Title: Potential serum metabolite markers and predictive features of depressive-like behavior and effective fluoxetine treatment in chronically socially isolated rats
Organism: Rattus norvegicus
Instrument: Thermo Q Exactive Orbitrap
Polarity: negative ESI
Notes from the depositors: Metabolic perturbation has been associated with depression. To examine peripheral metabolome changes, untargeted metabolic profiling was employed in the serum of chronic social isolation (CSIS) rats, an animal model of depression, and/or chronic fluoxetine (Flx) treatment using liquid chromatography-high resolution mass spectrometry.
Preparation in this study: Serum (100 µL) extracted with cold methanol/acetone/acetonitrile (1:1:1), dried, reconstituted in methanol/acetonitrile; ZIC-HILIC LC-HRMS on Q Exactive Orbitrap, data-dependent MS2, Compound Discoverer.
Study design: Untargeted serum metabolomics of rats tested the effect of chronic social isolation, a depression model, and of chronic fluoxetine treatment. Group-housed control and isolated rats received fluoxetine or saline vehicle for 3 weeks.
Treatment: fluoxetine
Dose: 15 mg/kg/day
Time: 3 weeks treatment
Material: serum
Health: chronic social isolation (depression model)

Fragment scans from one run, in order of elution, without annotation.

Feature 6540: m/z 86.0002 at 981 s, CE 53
55.4154 : 456; 63.2892 : 471; 66.6048 : 580; 69.6492 : 539; 75.0206 : 488; 86.0003 : 999

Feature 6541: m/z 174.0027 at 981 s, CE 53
61.9883 : 999; 90.8909 : 106; 108.0826 : 129; 131.0837 : 216; 132.0876 : 643; 134.8675 : 99; 140.0971 : 116

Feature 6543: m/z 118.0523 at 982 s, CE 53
52.8268 : 386; 54.2295 : 399; 58.3162 : 447; 62.5330 : 343; 63.6129 : 385; 68.1513 : 360; 74.0250 : 999; 114.8567 : 403

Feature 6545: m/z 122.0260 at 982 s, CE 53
56.0096 : 404; 56.9169 : 421; 91.9747 : 769; 94.0307 : 908; 122.0264 : 999

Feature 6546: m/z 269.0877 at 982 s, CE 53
89.0252 : 999; 133.1675 : 435; 202.1124 : 402; 234.9146 : 420

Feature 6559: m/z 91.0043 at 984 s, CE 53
65.2862 : 924; 66.0960 : 745; 71.6961 : 999; 75.1631 : 943

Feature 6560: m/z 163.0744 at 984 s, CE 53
72.0344 : 188; 86.0459 : 295; 91.9746 : 215; 100.0576 : 883; 104.9541 : 182; 145.0517 : 370; 163.0747 : 999

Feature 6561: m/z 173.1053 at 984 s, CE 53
61.9883 : 114; 131.0838 : 342; 132.0878 : 999; 157.0827 : 36

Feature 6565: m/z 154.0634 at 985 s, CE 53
53.4649 : 430; 63.2807 : 474; 71.3321 : 480; 84.6581 : 513; 100.1352 : 585; 114.0577 : 999

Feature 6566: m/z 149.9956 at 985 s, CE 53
54.4036 : 514; 74.3007 : 705; 79.4281 : 587; 81.3197 : 628; 118.7122 : 669; 121.4781 : 751; 149.9956 : 999

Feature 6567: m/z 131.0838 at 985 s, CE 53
80.8721 : 668; 91.9742 : 999; 95.9598 : 770; 98.9876 : 834; 117.8982 : 808

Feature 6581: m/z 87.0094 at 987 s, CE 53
50.5831 : 149; 56.5599 : 160; 60.1668 : 186; 61.4799 : 154; 69.5881 : 180; 79.4078 : 178; 87.0095 : 999

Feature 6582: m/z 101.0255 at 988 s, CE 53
59.0139 : 578; 73.0296 : 999; 91.9768 : 770; 95.0771 : 453; 101.0254 : 920

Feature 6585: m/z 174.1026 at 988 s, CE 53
131.0839 : 326; 132.0876 : 999

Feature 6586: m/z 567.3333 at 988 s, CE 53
66.0692 : 224; 91.9745 : 269; 131.0839 : 999; 173.1048 : 450; 540.5677 : 278

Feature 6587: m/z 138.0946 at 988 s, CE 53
91.9729 : 200; 91.9778 : 113; 99.0116 : 87; 138.0948 : 999

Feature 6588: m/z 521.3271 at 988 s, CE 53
91.9744 : 100; 131.0839 : 999; 173.1053 : 392; 203.8826 : 77; 314.1056 : 65; 347.2161 : 292

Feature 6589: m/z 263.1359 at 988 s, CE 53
51.4575 : 684; 67.3809 : 918; 69.3702 : 814; 80.4995 : 862; 84.0095 : 828; 84.8297 : 788; 97.3431 : 958; 185.5425 : 999

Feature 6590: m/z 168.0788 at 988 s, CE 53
68.9263 : 116; 72.0092 : 239; 83.9352 : 169; 91.9742 : 169; 143.1120 : 156; 151.0525 : 434; 168.0785 : 999

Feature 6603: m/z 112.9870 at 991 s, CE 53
54.1450 : 176; 57.8181 : 179; 62.7978 : 174; 65.9946 : 168; 68.9958 : 999; 71.0625 : 167; 88.2324 : 180; 90.8238 : 167; 105.3172 : 182

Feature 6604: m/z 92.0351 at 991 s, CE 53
50.9211 : 77; 52.1695 : 72; 59.3901 : 81; 72.5063 : 71; 85.2500 : 71; 92.0353 : 999

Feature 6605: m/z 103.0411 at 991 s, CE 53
55.0480 : 174; 57.0344 : 669; 59.0137 : 680; 70.0725 : 176; 73.0298 : 450; 103.0414 : 999

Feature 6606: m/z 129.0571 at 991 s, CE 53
84.9436 : 772; 95.1065 : 474; 100.9523 : 488; 129.0568 : 999

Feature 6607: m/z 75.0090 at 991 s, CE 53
65.4049 : 81; 75.0091 : 999

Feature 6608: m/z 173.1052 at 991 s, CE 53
107.1069 : 74; 118.9678 : 193; 132.0873 : 313; 133.0887 : 999; 146.9629 : 152

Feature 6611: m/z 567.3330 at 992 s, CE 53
104.9189 : 686; 131.0829 : 855; 136.1745 : 660; 512.6119 : 999

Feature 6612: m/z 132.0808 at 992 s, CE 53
54.9276 : 721; 77.1333 : 999; 79.7289 : 930; 90.5457 : 859

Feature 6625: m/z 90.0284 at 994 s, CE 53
61.9911 : 39; 72.0174 : 48; 77.0446 : 42; 86.9440 : 43; 88.0129 : 52; 90.0284 : 999

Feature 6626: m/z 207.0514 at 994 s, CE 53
60.2447 : 752; 108.8566 : 749; 141.3647 : 793; 161.0455 : 999; 185.5109 : 804

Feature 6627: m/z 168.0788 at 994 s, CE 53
57.6230 : 369; 57.8588 : 365; 63.9715 : 366; 72.0093 : 542; 152.0558 : 999

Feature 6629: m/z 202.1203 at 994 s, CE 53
69.0751 : 97; 91.9750 : 98; 132.1576 : 90; 145.0995 : 302; 202.1206 : 999

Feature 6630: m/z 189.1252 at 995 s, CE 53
53.2139 : 91; 82.4897 : 101; 84.3193 : 96; 95.1380 : 104; 102.3337 : 100; 104.7950 : 105; 111.6637 : 95; 175.2186 : 99; 189.1257 : 999

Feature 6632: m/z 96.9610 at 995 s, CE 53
50.0436 : 42; 78.9594 : 109; 79.9577 : 323; 96.9611 : 999

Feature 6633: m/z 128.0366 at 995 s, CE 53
91.9718 : 342; 91.9767 : 391; 97.0891 : 263; 111.8732 : 321; 119.9465 : 301; 128.0368 : 999

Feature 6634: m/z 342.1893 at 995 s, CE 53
122.0391 : 548; 131.0837 : 999; 133.9548 : 599; 173.1052 : 853

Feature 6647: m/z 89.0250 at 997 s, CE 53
71.0139 : 25; 87.0093 : 23; 89.0251 : 999

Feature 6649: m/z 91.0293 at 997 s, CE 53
50.2854 : 245; 66.8254 : 254; 67.2305 : 237; 67.2348 : 216; 74.6548 : 254; 75.4631 : 239; 79.1021 : 247; 91.0295 : 999

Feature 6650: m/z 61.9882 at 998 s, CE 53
61.9883 : 999

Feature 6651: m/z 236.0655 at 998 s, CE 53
91.9729 : 386; 103.8722 : 367; 104.9516 : 445; 111.0914 : 354; 119.9612 : 362; 151.0524 : 500; 168.0788 : 999; 183.9017 : 379

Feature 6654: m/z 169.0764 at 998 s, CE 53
60.9735 : 180; 72.0092 : 321; 91.9734 : 309; 94.0501 : 198; 130.9173 : 218; 152.0565 : 999

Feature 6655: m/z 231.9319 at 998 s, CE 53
53.4233 : 826; 154.2487 : 958; 190.8144 : 999; 204.1112 : 850; 217.4541 : 927

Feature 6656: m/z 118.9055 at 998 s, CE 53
58.5030 : 969; 62.8281 : 819; 68.1679 : 866; 80.7716 : 919; 83.5293 : 889; 87.8187 : 999

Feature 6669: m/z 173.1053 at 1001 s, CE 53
131.0840 : 999; 156.0793 : 33; 173.1055 : 75

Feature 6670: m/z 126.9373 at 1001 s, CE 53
61.1400 : 377; 67.3491 : 480; 82.9465 : 999

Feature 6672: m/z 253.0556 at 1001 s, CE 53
52.0563 : 122; 61.9883 : 999; 131.0118 : 148; 244.9744 : 183

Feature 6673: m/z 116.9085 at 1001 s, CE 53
71.0505 : 363; 73.0299 : 322; 99.9269 : 999

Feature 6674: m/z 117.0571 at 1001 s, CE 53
71.0503 : 757; 73.0296 : 653; 87.0941 : 373; 99.9270 : 999; 117.0570 : 674

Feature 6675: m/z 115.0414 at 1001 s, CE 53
51.5786 : 673; 67.2176 : 753; 74.8294 : 822; 80.4166 : 911; 88.4577 : 999; 102.8627 : 880

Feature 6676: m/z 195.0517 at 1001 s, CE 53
75.0089 : 999; 125.0606 : 717; 151.0651 : 647; 165.9877 : 616; 195.0512 : 893

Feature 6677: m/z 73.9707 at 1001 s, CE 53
54.9445 : 708; 59.2542 : 792; 67.2351 : 853; 73.9707 : 999

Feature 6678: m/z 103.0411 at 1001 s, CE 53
60.4073 : 999

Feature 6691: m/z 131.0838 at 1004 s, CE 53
63.8833 : 260; 85.0663 : 440; 126.0061 : 287; 131.0839 : 999

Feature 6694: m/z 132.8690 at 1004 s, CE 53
51.6443 : 138; 51.8186 : 144; 56.4942 : 199; 57.4061 : 151; 62.2055 : 155; 73.7021 : 174; 91.9741 : 215; 107.0807 : 175; 132.8691 : 999

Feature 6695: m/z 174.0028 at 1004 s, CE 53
61.9883 : 999; 91.9733 : 61; 131.0836 : 57; 132.0876 : 178

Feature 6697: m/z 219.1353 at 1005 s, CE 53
69.9321 : 99; 74.8746 : 115; 124.1557 : 113; 141.0685 : 115; 150.9720 : 124; 176.8982 : 120; 219.1360 : 999

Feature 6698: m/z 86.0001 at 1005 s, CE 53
72.2075 : 491; 75.8105 : 547; 82.1846 : 497; 86.0002 : 999

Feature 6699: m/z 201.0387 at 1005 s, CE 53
75.7335 : 159; 76.4210 : 150; 86.6340 : 171; 89.0250 : 999; 141.5851 : 180; 159.3117 : 190; 162.2227 : 175; 169.2917 : 160

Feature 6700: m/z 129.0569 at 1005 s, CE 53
73.8841 : 409; 83.9190 : 389; 85.0667 : 999; 93.9939 : 405

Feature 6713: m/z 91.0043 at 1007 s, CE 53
50.1947 : 840; 54.3403 : 896; 55.6520 : 799; 63.9872 : 999; 83.1399 : 854

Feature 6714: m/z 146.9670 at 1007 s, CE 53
61.9883 : 999; 89.1003 : 54; 91.9766 : 57; 95.0817 : 42

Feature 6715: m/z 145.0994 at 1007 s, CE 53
50.9708 : 33; 91.9746 : 66; 96.0586 : 38; 103.0905 : 37; 145.0995 : 999

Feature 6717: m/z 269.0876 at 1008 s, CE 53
54.6868 : 619; 73.0127 : 602; 89.0248 : 999; 104.2937 : 686; 200.0394 : 807; 213.6639 : 750

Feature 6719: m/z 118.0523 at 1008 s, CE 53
60.0922 : 425; 67.0521 : 471; 72.0091 : 912; 74.0251 : 999; 91.9767 : 537
